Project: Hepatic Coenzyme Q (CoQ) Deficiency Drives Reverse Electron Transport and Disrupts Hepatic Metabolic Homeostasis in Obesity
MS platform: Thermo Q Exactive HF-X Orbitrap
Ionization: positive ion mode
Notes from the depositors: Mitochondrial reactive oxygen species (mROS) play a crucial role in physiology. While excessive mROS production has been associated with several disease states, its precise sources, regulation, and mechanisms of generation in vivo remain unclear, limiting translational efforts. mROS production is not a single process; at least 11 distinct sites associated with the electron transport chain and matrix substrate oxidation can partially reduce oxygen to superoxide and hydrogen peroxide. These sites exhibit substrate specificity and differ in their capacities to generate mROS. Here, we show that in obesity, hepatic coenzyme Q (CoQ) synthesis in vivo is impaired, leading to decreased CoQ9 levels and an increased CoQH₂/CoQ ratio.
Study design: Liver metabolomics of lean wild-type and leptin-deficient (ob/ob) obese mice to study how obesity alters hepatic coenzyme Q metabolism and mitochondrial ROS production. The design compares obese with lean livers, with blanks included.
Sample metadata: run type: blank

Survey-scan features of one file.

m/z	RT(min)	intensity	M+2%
133.960	1.51	1.6e5	-
145.979	1.51	1.0e5	-
192.888	1.51	5.9e4	-
181.033	1.54	4.7e5	-
220.895	1.54	4.9e4	-
121.967	1.58	8.1e5	-
123.965	1.58	3.8e5	-
265.887	1.58	7.9e4	-
178.961	1.58	5.7e4	-
222.893	1.58	4.6e4	-
145.014	1.58	4.4e4	-
180.039	1.58	4.2e4	-
186.009	1.64	9.1e5	44
210.899	1.64	1.2e5	-
700.628	1.64	7.4e4	-
267.885	1.64	7.4e4	-
187.957	1.64	4.5e4	-
326.844	1.67	5.0e4	-
162.993	1.67	4.9e4	-
212.897	1.69	1.0e5	-
705.583	1.69	4.6e4	-
324.846	1.71	9.8e4	-
322.848	1.71	8.1e4	-
274.942	1.73	1.9e5	92
256.070	1.73	1.0e5	-
240.056	1.73	9.0e4	-
358.368	1.75	1.6e5	-
226.988	1.75	5.8e4	-
227.035	1.75	4.2e4	-
254.072	1.80	2.2e5	-
88.076	1.82	2.9e5	-
157.084	1.82	5.9e4	-
99.532	1.82	5.6e4	-
288.290	1.82	4.5e4	-
256.300	1.84	5.2e5	-
111.092	1.84	1.0e5	-
139.123	1.84	9.8e4	-
171.993	1.84	9.3e4	-
187.999	1.84	6.4e4	-
272.186	1.84	6.1e4	-
227.176	1.84	6.0e4	-
231.084	1.84	5.8e4	-
205.170	1.84	5.7e4	-
300.126	1.84	5.1e4	-
275.110	1.84	4.6e4	-
217.105	1.86	1.0e7	1
261.131	1.86	7.0e6	1
305.158	1.86	2.5e6	1
133.086	1.86	6.7e5	-
349.184	1.86	6.0e5	-
277.105	1.86	3.5e5	-
177.112	1.86	3.3e5	29
233.079	1.86	2.9e5	-
321.131	1.86	1.6e5	-
130.159	1.86	1.5e5	-
393.210	1.86	1.4e5	-
328.205	1.86	9.3e4	-
297.202	1.86	7.4e4	-
191.155	1.86	6.8e4	-
365.158	1.86	6.5e4	-
284.207	1.86	6.4e4	-
240.181	1.86	5.8e4	-
202.922	1.88	1.7e5	-
173.079	1.91	2.9e6	-
129.053	1.95	5.2e4	-
202.180	1.97	2.3e5	-
124.025	2.04	9.9e4	-
296.958	2.13	1.0e5	-
286.919	2.49	6.5e4	-
181.033	2.51	2.2e5	-
186.996	2.58	5.2e5	-
288.917	2.58	7.6e4	-
177.008	2.60	8.8e4	-
194.118	2.60	7.1e4	-
100.113	2.69	1.8e5	-
267.968	2.69	8.2e4	-
80.949	2.71	5.1e4	-
269.966	2.73	8.2e4	-
201.027	2.73	4.7e4	-
128.954	2.91	9.8e5	-
138.968	2.91	2.0e5	-
115.095	3.04	1.6e5	-
205.086	3.06	1.5e5	-
386.891	3.13	4.6e4	-
186.009	3.15	6.4e5	-
256.965	3.15	1.2e5	-
181.034	3.17	3.1e5	-
143.995	3.17	1.6e5	-
362.929	3.17	7.7e4	-
214.954	3.17	4.2e4	-
200.023	3.20	6.4e5	-
138.969	3.20	2.1e5	-
194.118	3.20	7.3e4	-
74.097	3.24	2.0e5	-
199.002	3.26	2.3e5	-
100.113	3.26	1.9e5	-
202.922	3.26	1.6e5	-
218.034	3.26	1.4e5	-
194.887	3.26	4.7e4	-
186.996	3.29	6.3e5	-
